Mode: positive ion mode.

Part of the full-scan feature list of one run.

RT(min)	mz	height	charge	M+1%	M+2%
15.49	573.512	1.2e1	-	-	-
15.49	500.527	1.1e1	-	-	-
15.50	579.576	3.7e1	-	-	-
15.50	541.546	1.9e1	-	-	-
15.50	110.018	1.7e1	-	-	-
15.50	521.494	1.6e1	-	-	-
15.50	483.489	1.5e1	-	-	-
15.50	486.508	1.2e1	-	-	-
15.51	578.565	5.8e1	-	-	-
15.51	508.281	4.1e1	-	-	-
15.51	539.542	2.9e1	-	-	-
15.51	605.584	2.5e1	-	-	-
15.51	623.623	2.5e1	-	-	-
15.51	337.284	2.0e1	-	-	-
15.51	713.682	1.1e1	-	-	-
15.52	550.537	6.2e1	-	-	-
15.52	620.614	5.0e1	-	-	-
15.52	447.254	1.7e1	-	-	-
15.52	702.720	1.6e1	-	-	-
15.52	670.637	1.5e1	-	-	-
15.52	507.481	1.2e1	-	-	-
15.52	493.263	1.0e1	-	-	-
15.53	334.322	5.9e1	1	36	-
15.53	630.606	3.5e1	-	-	-
15.53	468.458	1.0e1	-	-	-
15.53	624.647	3.9e1	-	-	-
15.53	449.273	2.6e1	-	-	-
15.53	678.717	2.0e1	-	-	-
15.53	454.441	1.7e1	-	-	-
15.53	101.970	1.4e1	-	-	-
15.53	171.154	1.0e1	-	-	-
15.54	496.492	3.0e1	-	-	-
15.54	485.289	2.9e1	-	-	-
15.54	494.483	2.4e1	-	-	-
15.54	565.550	2.4e1	-	-	-
15.54	535.498	2.3e1	-	-	-
15.54	718.722	2.0e1	-	-	-
15.54	613.526	1.2e1	-	-	-
15.54	302.990	1.2e1	-	-	-
15.54	641.129	1.2e1	-	-	-
15.54	698.674	1.1e1	-	-	-
15.55	604.580	5.0e1	-	-	-
15.55	528.552	2.3e1	-	-	-
15.55	647.632	1.7e1	-	-	-
15.56	536.527	5.6e1	-	-	-
15.56	636.641	4.3e1	-	-	-
15.56	568.593	3.9e1	-	-	-
15.56	508.492	3.5e1	-	-	-
15.56	614.564	3.4e1	-	-	-
15.56	284.919	2.8e1	-	-	-
15.56	147.947	9.7e0	-	-	-
15.57	546.507	2.8e1	-	-	-
15.57	595.600	2.7e1	-	-	-
15.57	621.610	2.3e1	-	-	-
15.57	581.576	2.2e1	-	-	-
15.57	686.654	2.0e1	-	-	-
15.57	509.484	1.9e1	-	-	-
15.57	519.483	1.5e1	-	-	-
15.58	534.517	3.9e1	-	-	-
15.58	142.992	2.7e1	-	-	-
15.58	558.510	2.1e1	-	-	-
15.58	639.668	1.7e1	-	-	-
15.58	734.759	1.1e1	-	-	-
15.58	102.093	1.1e1	-	-	-
15.58	619.602	3.2e1	-	-	-
15.58	575.547	2.5e1	-	-	-
15.59	384.353	5.1e1	-	-	-
15.59	581.586	2.9e1	-	-	-
15.59	523.517	2.4e1	-	-	-
15.59	715.216	1.2e1	-	-	-
15.60	339.349	4.6e1	-	-	-
15.60	652.669	3.5e1	-	-	-
15.60	535.501	2.5e1	-	-	-
15.60	694.729	1.5e1	-	-	-
15.60	112.084	1.4e1	-	-	-
15.60	490.443	1.2e1	-	-	-
15.60	530.471	1.1e1	-	-	-
15.61	622.622	5.3e1	-	-	-
15.61	634.634	5.3e1	-	-	-
15.61	624.644	4.5e1	-	-	-
15.61	537.539	2.6e1	-	-	-
15.61	525.521	2.2e1	-	-	-
15.61	467.296	2.0e1	-	-	-
15.61	541.562	2.0e1	-	-	-
15.61	495.480	1.3e1	-	-	-
15.61	256.918	1.2e1	-	-	-
15.61	671.659	1.2e1	-	-	-
15.62	548.529	3.9e1	-	-	-
15.62	650.654	3.9e1	-	-	-
15.62	628.589	3.0e1	-	-	-
15.63	566.576	6.0e1	-	-	-
15.63	664.673	3.7e1	-	-	-
15.63	646.630	3.6e1	-	-	-
15.63	650.664	3.5e1	-	-	-
15.63	597.622	2.4e1	-	-	-
15.63	561.520	2.4e1	-	-	-
15.63	157.088	1.0e1	-	-	-
15.63	167.988	9.5e0	-	-	-
15.64	606.605	5.2e1	-	-	-
15.64	674.663	3.1e1	-	-	-
